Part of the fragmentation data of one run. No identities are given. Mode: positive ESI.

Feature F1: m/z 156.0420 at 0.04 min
55.935  4, 72.938  36, 74.097  17, 90.948  17, 108.958  5, 113.964  53, 115.964  8, 130.063  10, 131.974  33, 156.042  100

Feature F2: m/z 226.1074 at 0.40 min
55.055  27, 70.066  17, 84.081  69, 96.045  14, 101.060  52, 108.045  38, 126.055  100, 179.118  16, 209.128  13, 226.106  92

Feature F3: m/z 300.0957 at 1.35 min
70.066  12, 84.081  11, 86.097  8, 91.080  4, 122.926  4, 133.032  5, 134.992  5, 142.928  4, 300.096  100

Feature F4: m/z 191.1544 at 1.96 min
146.060  87, 191.154  100

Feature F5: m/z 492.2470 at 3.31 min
70.066  15, 72.081  7, 84.081  10, 86.097  16, 110.071  5, 116.071  9, 120.081  7, 200.143  5, 459.702  4, 492.247  100

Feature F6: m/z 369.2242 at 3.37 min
69.889  2, 70.066  4, 84.081  5, 86.097  4, 151.040  2, 325.075  3, 343.084  3, 351.053  2, 351.216  4, 369.224  100

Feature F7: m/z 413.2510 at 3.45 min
70.066  7, 72.081  5, 84.081  6, 86.097  7, 100.092  3, 186.999  3, 319.976  3, 351.249  4, 395.240  6, 413.250  100

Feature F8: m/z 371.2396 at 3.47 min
70.066  6, 84.081  10, 86.097  7, 177.137  3, 194.118  7, 211.123  11, 308.088  4, 353.250  4, 371.241  100

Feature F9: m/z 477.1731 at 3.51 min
64.969  5, 70.066  14, 72.082  11, 86.097  15, 89.969  5, 130.087  6, 245.217  7, 336.922  6, 477.173  100

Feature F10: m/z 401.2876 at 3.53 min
70.066  11, 72.081  12, 84.081  18, 110.072  6, 130.087  8, 132.102  8, 227.033  7, 228.048  20, 278.001  8, 401.288  100

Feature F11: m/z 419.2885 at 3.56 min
70.066  9, 84.045  6, 84.081  9, 86.097  10, 116.071  6, 214.039  17, 271.174  7, 404.478  6, 415.138  15, 419.287  100

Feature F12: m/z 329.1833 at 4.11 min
81.070  2, 93.070  2, 147.117  2, 148.073  6, 160.121  3, 204.099  4, 237.163  2, 254.200  4, 269.082  3, 329.184  100

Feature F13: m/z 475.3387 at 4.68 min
83.881  4, 95.086  6, 105.070  5, 159.117  7, 292.807  5, 341.251  5, 389.332  5, 433.282  12, 434.287  7, 475.340  100

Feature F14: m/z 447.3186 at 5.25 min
56.949  2, 95.883  2, 134.027  4, 283.820  3, 328.673  3, 447.318  100

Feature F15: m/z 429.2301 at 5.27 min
67.055  10, 95.086  11, 157.969  10, 391.272  12, 423.932  11, 429.231  100

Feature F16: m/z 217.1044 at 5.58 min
64.892  6, 141.835  7, 157.027  15, 217.104  100

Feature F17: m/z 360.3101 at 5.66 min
95.086  70, 108.089  56, 121.101  54, 134.105  55, 135.117  71, 136.120  100, 161.133  53, 162.136  69, 163.139  58, 176.151  57

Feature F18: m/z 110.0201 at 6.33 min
67.055  13, 67.936  5, 81.070  5, 87.005  100, 96.010  16, 97.010  5, 105.004  5

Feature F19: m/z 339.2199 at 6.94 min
56.966  6, 70.911  2, 94.088  1, 321.210  32, 322.213  2, 339.221  100

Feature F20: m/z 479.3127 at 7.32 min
61.080  35, 79.928  34, 173.122  36, 395.255  100

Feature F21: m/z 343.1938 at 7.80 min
56.966  7, 82.039  4, 111.948  5, 343.194  100

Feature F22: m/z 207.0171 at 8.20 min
115.964  100, 116.972  7, 133.975  44, 156.990  7, 165.113  7, 165.991  5, 184.001  15

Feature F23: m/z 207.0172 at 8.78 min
115.964  100, 116.972  6, 133.975  55, 156.990  9, 165.114  13, 165.991  6, 184.001  20

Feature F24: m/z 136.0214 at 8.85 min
56.023  2, 70.095  3, 79.055  4, 91.054  3, 94.900  6, 107.086  6, 109.076  8, 124.850  3, 129.981  3, 136.022  100

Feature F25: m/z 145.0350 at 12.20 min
84.960  12, 97.008  9, 121.966  11, 122.019  100, 145.035  5

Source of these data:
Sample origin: Rattus norvegicus
Mass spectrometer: Q Exactive
Preparation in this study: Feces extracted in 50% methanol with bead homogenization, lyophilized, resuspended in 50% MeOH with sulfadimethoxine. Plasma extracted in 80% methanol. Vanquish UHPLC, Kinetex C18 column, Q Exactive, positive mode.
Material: feces
Treatment: prebiotic diet (GOS and polydextrose)
Time: time point 1
Method: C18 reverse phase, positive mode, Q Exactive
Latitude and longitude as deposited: 42.06 N, 87.67 W
Extract: methanol-water methanol-water (1:1)
Strain: Sprague Dawley
Project: ONR Primary - Stool and Plasma
